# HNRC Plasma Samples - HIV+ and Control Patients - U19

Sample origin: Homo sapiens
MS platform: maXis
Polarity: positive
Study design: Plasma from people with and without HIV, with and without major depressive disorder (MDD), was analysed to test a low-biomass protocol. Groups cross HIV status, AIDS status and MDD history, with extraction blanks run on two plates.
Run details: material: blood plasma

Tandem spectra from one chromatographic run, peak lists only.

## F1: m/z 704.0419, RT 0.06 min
        mz         RA
---------------------
    84.080          5
   540.014          3
   582.018          3
   602.021         31
   603.022          5
   622.032         11
   644.010        100
   645.017         13
   646.016          4
   685.976          5
   689.997          4

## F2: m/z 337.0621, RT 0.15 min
        mz         RA
---------------------
   132.003         60
   138.052         16
   146.018         44
   160.034         13
   164.030         10
   175.045         26
   178.008         23
   203.076         35
   204.025         85
   217.057         13
   221.019         12
   221.052          9
   221.088         13
   233.050         20
   235.067         10
   279.056         73
   317.057          9
   337.062        100

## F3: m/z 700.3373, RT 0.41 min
        mz         RA
---------------------
   116.073          2
   158.095          2
   175.119          7
   302.147          5
   311.133          6
   312.138          2
   382.172          2
   439.182          2
   622.030          3
   644.009         17
   682.321          2
   700.336        100

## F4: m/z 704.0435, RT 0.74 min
        mz         RA
---------------------
   602.030          5
   622.033         11
   644.010        100
   645.012         24

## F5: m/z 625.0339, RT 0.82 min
        mz         RA
---------------------
   331.955          1
   393.971          3
   413.977          2
   415.973          1
   455.987          2
   475.994          2
   477.991          4
   540.006         11
   541.007          1
   558.017          4
   622.029        100
   623.032         19

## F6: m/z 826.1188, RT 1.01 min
        mz         RA
---------------------
   146.060          2
   159.090          1
   188.070         34
   189.073          4
   205.096         14
   206.101          2
   540.010          1
   622.029        100
   623.032         14
   624.036          2

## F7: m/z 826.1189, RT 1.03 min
        mz         RA
---------------------
   146.058          1
   188.070         35
   189.075          6
   205.097         14
   206.100          2
   540.008          2
   622.029        100
   623.031         14
   624.034          2

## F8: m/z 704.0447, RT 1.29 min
        mz         RA
---------------------
   438.868          5
   602.033          9
   643.865          5
   644.011        100
   645.016         10

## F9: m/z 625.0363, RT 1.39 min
        mz         RA
---------------------
   331.954          2
   393.972          3
   413.977          2
   415.973          1
   455.989          2
   475.995          2
   477.990          5
   540.006         12
   541.008          2
   558.018          4
   622.029        100
   623.032         19

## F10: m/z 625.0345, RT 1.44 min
        mz         RA
---------------------
   331.953          1
   393.971          3
   413.977          2
   415.972          1
   455.988          2
   475.994          2
   477.990          4
   540.006         12
   541.010          2
   558.016          4
   622.029        100
   623.032         20

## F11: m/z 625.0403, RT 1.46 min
        mz         RA
---------------------
   331.953          2
   351.960          1
   393.971          2
   413.977          2
   415.971          1
   455.989          2
   475.994          2
   477.989          5
   540.006         12
   541.008          2
   558.016          4
   622.029        100
   623.031         20

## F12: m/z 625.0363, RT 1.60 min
        mz         RA
---------------------
   331.955          1
   393.971          3
   413.976          2
   415.973          2
   455.987          2
   475.993          3
   477.990          5
   540.007         12
   541.011          2
   558.017          4
   622.030        100
   623.032         20

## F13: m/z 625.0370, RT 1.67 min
        mz         RA
---------------------
   331.955          1
   351.959          1
   393.971          2
   413.979          2
   415.972          2
   455.988          2
   475.994          3
   477.990          4
   540.006         11
   541.009          2
   558.016          4
   622.029        100
   623.032         20

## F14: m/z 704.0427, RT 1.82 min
        mz         RA
---------------------
   582.013          6
   602.023         19
   622.033          6
   643.955          8
   644.010        100
   645.014         18

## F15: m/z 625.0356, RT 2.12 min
        mz         RA
---------------------
   331.954          1
   351.960          1
   393.971          3
   413.975          2
   415.972          1
   455.988          2
   475.994          2
   477.990          5
   540.007         12
   541.008          2
   558.015          4
   622.029        100
   623.031         20

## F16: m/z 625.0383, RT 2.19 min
        mz         RA
---------------------
   331.954          1
   351.963          1
   393.972          2
   413.977          2
   415.971          2
   455.988          2
   475.993          3
   477.989          5
   540.006         11
   541.008          2
   558.017          4
   622.029        100
   623.032         20

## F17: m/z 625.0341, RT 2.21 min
        mz         RA
---------------------
   331.954          1
   351.961          1
   393.971          3
   413.978          2
   415.972          2
   455.987          3
   475.994          3
   477.990          5
   540.006         12
   541.009          1
   558.017          4
   622.029        100
   623.032         20

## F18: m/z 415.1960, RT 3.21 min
        mz         RA
---------------------
    86.096          9
   106.049         48
   110.072        100
   130.062         13
   138.065         10
   159.090         24
   166.062         85
   170.059         20
   178.135         19
   195.085         10
   223.156         28
   234.124         64
   251.150         75
   252.154         14
   296.150         26
   306.124         19
   322.127         11
   324.146         17

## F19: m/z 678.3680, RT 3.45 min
        mz         RA
---------------------
   101.070          8
   128.107         10
   173.128        100
   174.131         15
   175.118         18
   201.124         36
   226.116          8
   240.134         16
   258.145         22
   259.150          7
   327.168         16
   329.181         10
   339.204         12
   345.175         11
   440.249         12
   625.329          9
   642.357         34
   643.360         15

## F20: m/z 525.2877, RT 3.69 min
        mz         RA
---------------------
    70.065          7
   136.075          6
   158.091          6
   221.106          6
   222.126          7
   250.120          8
   307.140         12
   415.193          9
   509.252          8
   519.291          6
   525.288        100

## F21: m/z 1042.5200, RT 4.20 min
        mz         RA
---------------------
   272.162         25
   363.169         19
   503.231         20
   521.236         41
   606.325         24
   616.309         37
   634.319         55
   635.324         40
   781.387         29
   782.389         25
   864.421         22
   882.438         36
   883.438         28
   935.466         35
   936.463         20
   953.470         20
   954.472         23
  1042.520        100

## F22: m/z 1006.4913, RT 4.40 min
        mz         RA
---------------------
   110.071         19
   263.140         70
   264.142         11
   367.233         27
   395.231         34
   400.202         16
   409.210         14
   418.215         12
   464.216         16
   563.278         16
   678.316         14
   731.841         31
   732.348         16
   808.873         54
   809.385         52
   809.882         23
   810.384         14
  1006.489        100

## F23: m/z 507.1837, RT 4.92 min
        mz         RA
---------------------
   113.963         11
   136.921         31
   154.932         39
   172.941         35
   190.954         23
   195.958         25
   213.968         27
   214.966         10
   327.163         21
   343.135         18
   345.170         20
   363.190         17
   407.120         47
   425.131         41
   426.134         14
   443.140        100
   444.144         38
   445.146         15

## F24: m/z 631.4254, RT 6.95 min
        mz         RA
---------------------
   317.179         41
   318.181          7
   319.221          1
   335.190        100
   336.194         20
   337.194          3
   337.234          1
   353.200         75
   354.204         15
   355.205          2
   371.208          2
   595.406          4
   596.411          2

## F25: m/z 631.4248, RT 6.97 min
        mz         RA
---------------------
   317.180         35
   318.183          7
   335.190        100
   336.150          1
   336.193         20
   337.196          2
   338.198          2
   339.181          1
   353.201         82
   354.204         15
   355.208          2
   357.200          1
   358.201          2
   371.214          2
   595.406          3

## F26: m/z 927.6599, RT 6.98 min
        mz         RA
---------------------
   317.179         50
   318.179          6
   335.190         94
   336.195         22
   341.208         10
   353.202        100
   354.203         22
   355.204          9
   371.208         19
   595.402         49
   596.409         24
   597.399          7
   613.415         26
   614.411          6
   631.427         27
   632.429          7
   633.436          5
   653.394          4

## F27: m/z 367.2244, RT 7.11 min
        mz         RA
---------------------
   121.103         44
   133.105         32
   143.084         36
   145.100         39
   146.098         33
   169.096         33
   200.108         51
   205.110         50
   218.116         45
   308.242         30
   309.174         32
   350.247         29
   365.138         29
   365.206        100

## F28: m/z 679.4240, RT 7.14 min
        mz         RA
---------------------
   253.109          6
   337.239          6
   341.180         50
   342.182         12
   343.224          5
   349.213          7
   357.202          8
   359.190        100
   360.189          7
   361.197          7
   365.180         13
   367.223         15
   369.200          7
   377.201         46
   378.199         11
   383.194         32
   389.208          7
   622.025          8

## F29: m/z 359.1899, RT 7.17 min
        mz         RA
---------------------
    91.056          4
    97.967          5
   183.029          5
   197.049          4
   201.044          4
   202.051          4
   214.059          4
   224.071          5
   228.071          5
   229.052          3
   231.033          3
   236.073          5
   247.066          5
   265.076          7
   341.179        100
   342.182         16
   343.194          6
   359.189         80

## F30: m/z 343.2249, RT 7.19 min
        mz         RA
---------------------
    77.006         48
    81.072         50
    95.084         44
   105.071         65
   107.085         45
   117.069         80
   119.085        100
   131.086         43
   143.051         54
   163.075         45
   173.094         43
   175.146         48
   176.147         58
   187.149         58
   303.235         68
   325.216         42
   326.243         58
   341.175         53

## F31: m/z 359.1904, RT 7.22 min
        mz         RA
---------------------
    91.054          4
    93.070          4
   105.002          4
   128.986          4
   131.083          3
   143.086          5
   146.997          6
   165.020          3
   189.020          5
   191.039          8
   196.038          4
   209.049          9
   227.060          8
   247.065          4
   341.179        100
   342.181         22
   343.184          5
   359.189         58

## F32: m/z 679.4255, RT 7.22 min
        mz         RA
---------------------
   341.126          1
   341.179         84
   342.184         19
   343.197          2
   343.218          3
   344.215          1
   355.243          1
   357.201          2
   359.190        100
   360.194         20
   361.163          2
   361.205          7
   365.178          3
   367.226          2
   369.238          1
   377.200         24
   378.204          3
   379.212          2

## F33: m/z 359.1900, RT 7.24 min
        mz         RA
---------------------
   117.067          6
   121.099          6
   123.011          6
   128.985         11
   131.087          9
   143.088          8
   177.021          6
   189.044          8
   191.038          6
   209.048          6
   221.048          6
   227.058          6
   255.132          6
   265.074          8
   341.180        100
   342.178         16
   343.199          9
   359.190         67

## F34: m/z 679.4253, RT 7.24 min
        mz         RA
---------------------
   339.187          3
   341.130          3
   341.179         90
   342.183         17
   343.198          9
   351.184          3
   359.190        100
   360.193         16
   361.205         21
   362.200          3
   363.199          3
   365.186          4
   367.219          5
   377.201         25
   378.205          4
   379.217         12
   380.215          3
   383.186          3

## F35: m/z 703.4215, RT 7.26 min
        mz         RA
---------------------
   341.180         16
   343.212          5
   359.188         24
   365.112          6
   365.182        100
   366.182         24
   367.197         49
   368.197         12
   378.206          5
   383.187         48
   384.193         13
   385.203         65
   386.210          8
   386.239         10

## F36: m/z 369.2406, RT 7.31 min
        mz         RA
---------------------
   105.070         78
   107.085         49
   109.100         54
   145.097         69
   146.100         68
   159.116         48
   175.133         77
   176.143         58
   220.145         54
   247.934         63
   283.264        100
   353.267         58
   369.245         58

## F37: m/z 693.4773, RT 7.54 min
        mz         RA
---------------------
   622.071          1
   693.476        100

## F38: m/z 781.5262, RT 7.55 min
        mz         RA
---------------------
   781.525        100

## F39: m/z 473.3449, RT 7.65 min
        mz         RA
---------------------
   305.162          4
   473.344        100

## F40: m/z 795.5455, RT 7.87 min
        mz         RA
---------------------
   133.086          3
   795.545        100

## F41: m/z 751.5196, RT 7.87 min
        mz         RA
---------------------
   133.085          2
   317.157          2
   751.519        100

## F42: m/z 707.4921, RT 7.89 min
        mz         RA
---------------------
   644.007          1
   707.492        100

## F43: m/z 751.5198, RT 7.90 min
        mz         RA
---------------------
   751.519        100

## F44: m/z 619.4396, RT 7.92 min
        mz         RA
---------------------
   290.929          3
   331.955          8
   351.963          4
   353.956          3
   373.964          3
   393.972         13
   395.969          3
   413.977          7
   415.973          9
   455.989         11
   457.985          4
   475.993         13
   477.991         23
   478.987          3
   540.007         62
   541.012          5
   558.017         21
   619.440        100

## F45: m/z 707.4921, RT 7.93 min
        mz         RA
---------------------
   707.395          2
   707.494        100

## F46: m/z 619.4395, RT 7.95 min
        mz         RA
---------------------
   269.938          3
   289.943          4
   311.948          2
   331.954          7
   351.961          5
   353.957          3
   373.963          3
   393.971         12
   413.978          8
   415.970          8
   455.986         11
   457.983          4
   475.995         13
   477.990         21
   540.006         59
   541.009          4
   558.017         18
   619.439        100

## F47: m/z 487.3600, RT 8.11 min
        mz         RA
---------------------
   485.116         19
   487.361        100

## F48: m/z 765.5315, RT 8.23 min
        mz         RA
---------------------
   765.444          3
   765.534        100

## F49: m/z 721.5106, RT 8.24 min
        mz         RA
---------------------
   721.299          2
   721.507        100

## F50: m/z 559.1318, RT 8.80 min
        mz         RA
---------------------
    80.946          2
   184.885          1
   223.064          3
   224.064          3
   225.047          3
   226.046          2
   227.040          2
   269.998          2
   283.046          2
   285.012          3
   287.009          2
   299.066          4
   301.058          3
   302.055          2
   355.066          2
   356.066          2
   357.066          9
   559.130        100

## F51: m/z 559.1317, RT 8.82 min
        mz         RA
---------------------
   208.023          2
   223.062          3
   225.059          5
   226.041          2
   253.107          2
   268.998          1
   283.046          2
   285.010          2
   287.011          4
   299.064          4
   300.060          1
   301.058          3
   355.072          3
   356.069          4
   357.067          6
   358.072          2
   361.023          2
   559.131        100

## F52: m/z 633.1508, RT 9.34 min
        mz         RA
---------------------
   184.889         10
   225.044          5
   285.009          6
   299.062          5
   355.067          9
   357.070         14
   633.150        100

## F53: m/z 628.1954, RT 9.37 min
        mz         RA
---------------------
   223.064         50
   224.064          8
   225.043         22
   267.001         12
   281.051         14
   285.009         27
   299.063         35
   300.062          9
   341.020          9
   355.070        100
   356.070         31
   357.067         19
   359.028         21
   360.030          8
   371.101         21
   372.103          8
   373.096          7
   429.087          9

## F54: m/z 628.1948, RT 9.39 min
        mz         RA
---------------------
    73.047          8
   149.045          7
   223.064         51
   224.064          8
   225.042         21
   266.998         12
   281.051         13
   285.010         39
   286.009          9
   287.009          8
   299.062         36
   300.060          8
   355.069        100
   356.071         33
   357.067         12
   359.028         21
   360.026         11
   371.101         20

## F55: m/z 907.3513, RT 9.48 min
        mz         RA
---------------------
   283.019         21
   284.020          1
   342.781          1
   515.195          1
   575.432          1
   627.538          3
   628.547          2
   649.514          3
   650.519          2
   667.528          1
   886.374          1
   887.366          1
   907.350        100

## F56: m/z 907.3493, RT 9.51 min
        mz         RA
---------------------
   119.082          1
   283.020         13
   341.300          1
   515.197          1
   516.201          1
   627.533          2
   628.531          1
   649.519          2
   650.527          1
   768.284          1
   886.380          1
   905.618          1
   907.349        100

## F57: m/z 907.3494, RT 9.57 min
        mz         RA
---------------------
   213.070          4
   283.019        100
   284.822          4
   341.314          5
   400.736          4
   413.264          4
   627.534         25
   628.542         10
   649.516         17
   650.519          6
   667.519          6
   907.347         62

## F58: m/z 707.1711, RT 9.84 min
        mz         RA
---------------------
   223.066          4
   225.059          3
   283.047          2
   284.816          3
   287.011          2
   299.057          4
   301.068          5
   315.187          2
   355.070          3
   356.067          5
   357.069          8
   359.029          3
   361.024          3
   372.099          2
   373.098          5
   429.079          2
   704.525          3
   707.168        100

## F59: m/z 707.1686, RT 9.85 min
        mz         RA
---------------------
   223.062          4
   285.010          2
   299.060          3
   300.065          2
   301.058          5
   355.069          6
   356.069          6
   357.070         11
   358.067          2
   359.026          2
   360.031          4
   361.028          4
   371.102          3
   372.093          2
   373.096          3
   429.090          2
   431.088          3
   707.169        100

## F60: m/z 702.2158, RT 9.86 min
        mz         RA
---------------------
   149.046         11
   223.064         44
   224.067         11
   225.044         19
   281.052         15
   285.010         25
   299.062         46
   300.063         12
   341.019         18
   355.070        100
   356.071         34
   357.068         20
   359.030         39
   360.028         17
   361.025         11
   371.101         25
   429.090         25
   430.089         12

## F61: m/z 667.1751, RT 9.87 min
        mz         RA
---------------------
    73.047         12
   147.065         10
   149.045         18
   167.057         18
   221.086         14
   225.044         28
   239.096         29
   281.053         11
   285.009         19
   299.062         21
   341.018         40
   342.017         14
   355.070         23
   356.070         12
   359.028        100
   360.030         23
   361.027         16
   429.086         26

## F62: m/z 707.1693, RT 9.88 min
        mz         RA
---------------------
   149.045          2
   223.062          4
   224.064          2
   225.059          2
   281.051          2
   285.011          2
   299.065          3
   300.063          2
   301.063          3
   355.071          6
   356.070          4
   357.068          8
   358.066          2
   360.027          2
   361.027          4
   373.097          2
   431.086          3
   707.169        100

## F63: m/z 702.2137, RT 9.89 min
        mz         RA
---------------------
    73.046         10
   223.064         47
   225.044         19
   281.050         11
   285.011         29
   297.083         10
   299.062         44
   341.020         15
   355.071        100
   356.069         33
   357.068         23
   359.028         40
   360.032         11
   361.027         11
   371.103         24
   372.102         11
   429.090         20
   430.091         10

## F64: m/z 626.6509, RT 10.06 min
        mz         RA
---------------------
   190.900          5
   223.065          8
   269.935          7
   299.062          7
   355.065          9
   393.965          7
   416.975          6
   456.988          8
   476.995          9
   477.989          9
   540.007          6
   541.005         20
   542.011          9
   559.011          7
   622.036         10
   623.034        100
   624.034         96
   625.038         11

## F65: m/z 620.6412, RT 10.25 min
        mz         RA
---------------------
   289.943          6
   290.927          5
   329.958          5
   331.953         12
   333.950          5
   351.959          8
   393.971         20
   395.968          6
   413.977         14
   415.972         14
   455.988         18
   457.981          6
   475.993         21
   477.990         33
   478.990          5
   540.006        100
   541.011         11
   558.018         36

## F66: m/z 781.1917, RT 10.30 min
        mz         RA
---------------------
   149.046          3
   223.065          4
   225.059          4
   281.053          3
   299.063          8
   300.063          4
   301.068          4
   355.070         13
   356.068         10
   357.070         10
   358.071          2
   359.026          5
   359.060          3
   360.025          5
   371.097          3
   373.099          6
   431.089          7
   781.186        100

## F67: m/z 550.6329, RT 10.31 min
        mz         RA
---------------------
   142.938         10
   293.173          4
   550.627        100

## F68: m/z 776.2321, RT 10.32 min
        mz         RA
---------------------
   223.064         34
   225.045         10
   281.052         20
   285.011         24
   297.082         10
   299.062         43
   300.064         10
   341.019         12
   355.070        100
   356.071         35
   357.067         21
   359.029         42
   360.028         12
   371.101         32
   372.102         11
   429.088         26
   430.089         10
   445.119         11

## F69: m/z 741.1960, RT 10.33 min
        mz         RA
---------------------
   147.064         16
   149.045         32
   167.056         26
   221.085         16
   225.043         22
   239.095         24
   281.051         39
   282.052         13
   299.061        100
   300.062         22
   301.060         18
   341.017         22
   344.976         15
   355.073         17
   359.029         54
   360.028         14
   415.037         33
   416.037         12

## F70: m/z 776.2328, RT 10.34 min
        mz         RA
---------------------
   149.045         10
   167.055         11
   223.064         26
   225.044         14
   266.999         11
   281.052         14
   285.010         22
   299.062         47
   300.063         13
   341.019         14
   355.070        100
   356.072         41
   357.069         18
   359.029         34
   360.028         12
   371.101         28
   372.103         13
   429.090         21

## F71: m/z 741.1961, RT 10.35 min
        mz         RA
---------------------
   147.065         11
   149.045         29
   167.056         30
   221.086         16
   225.043         21
   239.094         36
   281.052         35
   283.050         10
   299.061        100
   300.063         42
   301.061         16
   341.017         13
   355.070         21
   359.029         52
   360.028         14
   361.025         11
   415.035         18
   416.032         11

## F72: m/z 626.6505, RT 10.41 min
        mz         RA
---------------------
   190.899         16
   225.046          8
   270.946          5
   299.064          6
   331.955          6
   355.068          8
   356.075          4
   456.987          4
   477.980          5
   479.989          5
   541.009         13
   542.014         12
   559.017         10
   560.020          5
   622.025          9
   623.034        100
   624.035         83
   625.036         13

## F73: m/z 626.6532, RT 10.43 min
        mz         RA
---------------------
   124.083          6
   190.902          9
   223.066          5
   225.038          4
   246.927          5
   285.011          7
   355.077          9
   476.992          5
   478.987          5
   540.014          8
   541.013         14
   542.009          7
   560.018          5
   622.025          7
   622.961          6
   623.034        100
   624.033         89
   625.039         11

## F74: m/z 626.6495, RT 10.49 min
        mz         RA
---------------------
   124.086          6
   190.901         10
   269.934          4
   285.008          5
   290.923          4
   355.073          9
   371.988          4
   456.991          7
   457.994          5
   476.994          4
   478.991          7
   539.998          6
   541.009         16
   542.015         15
   622.026          4
   623.031        100
   624.032         91
   625.034         11
